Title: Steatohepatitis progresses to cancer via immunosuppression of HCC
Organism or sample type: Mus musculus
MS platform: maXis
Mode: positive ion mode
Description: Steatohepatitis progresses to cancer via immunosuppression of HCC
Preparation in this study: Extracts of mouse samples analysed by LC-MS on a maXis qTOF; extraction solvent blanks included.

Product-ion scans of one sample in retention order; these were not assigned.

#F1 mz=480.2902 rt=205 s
over 10%: 480.291; 185.167; 213.161; 86.095; 217.120; 327.201; 120.080; 200.139; 373.221; 199.182; 227.177; 284.125; 471.783; 214.164.

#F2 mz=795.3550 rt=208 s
over 10%: 795.355; 120.081; 219.148; 247.143. up to 10%: 173.129; 695.298; 217.102; 219.082; 234.125; 201.126; 217.065; 695.796; 361.188; 563.268.

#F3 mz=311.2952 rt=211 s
over 10%: 135.113; 265.254; 247.242; 167.181; 303.279; 85.103; 263.232; 266.255; 264.242; 163.145; 181.162; 285.280; 215.019; 265.141.

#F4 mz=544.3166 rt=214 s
over 10%: 229.155; 86.095; 120.079; 159.095; 155.079; 215.136; 505.243; 360.198; 542.293; 187.110; 195.083; 157.135; 130.069; 284.142.

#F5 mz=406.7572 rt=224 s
over 10%: 406.758; 371.261; 86.094; 327.219; 199.182; 372.264; 389.266; 227.178; 84.075; 109.101; 340.246; 195.085; 110.069; 401.371.

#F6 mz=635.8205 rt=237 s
over 10%: 632.298; 120.083; 186.125; 159.092; 635.817; 233.131; 632.808; 136.076; 633.309; 261.158; 367.165; 632.963; 632.836; 205.099.

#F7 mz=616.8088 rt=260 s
over 10%: 616.817; 120.081; 136.076; 405.220; 614.374; 207.120; 213.123; 385.731; 235.144; 445.250; 500.761; 609.743; 396.211; 245.123.

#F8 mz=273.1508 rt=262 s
over 10%: 223.117; 262.146; 241.132; 214.112; 232.126; 271.150; 250.136; 192.106; 219.094; 186.090; 201.048; 145.100; 182.083; 263.149.

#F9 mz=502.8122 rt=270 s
over 10%: 502.815; 187.149; 215.141; 389.266; 371.254; 86.095; 353.252; 144.081; 395.748; 181.105; 191.109; 372.260; 408.306; 461.215.

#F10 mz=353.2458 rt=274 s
over 10%: 353.243; 351.216; 110.104; 95.083; 185.100; 335.237; 171.120; 163.110; 271.174; 195.152; 306.148; 278.063; 281.098; 316.234.

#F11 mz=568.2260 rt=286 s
over 10%: 545.211; 527.199; 411.223; 429.232; 546.211; 393.213; 447.239; 528.202. up to 10%: 509.188; 412.229; 547.215; 430.234; 491.180; 465.259.

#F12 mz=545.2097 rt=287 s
over 10%: 545.211; 527.200; 429.301; 355.264; 411.228; 429.234; 543.169; 427.191; 447.239; 373.280; 393.218; 409.184; 377.360; 543.323.
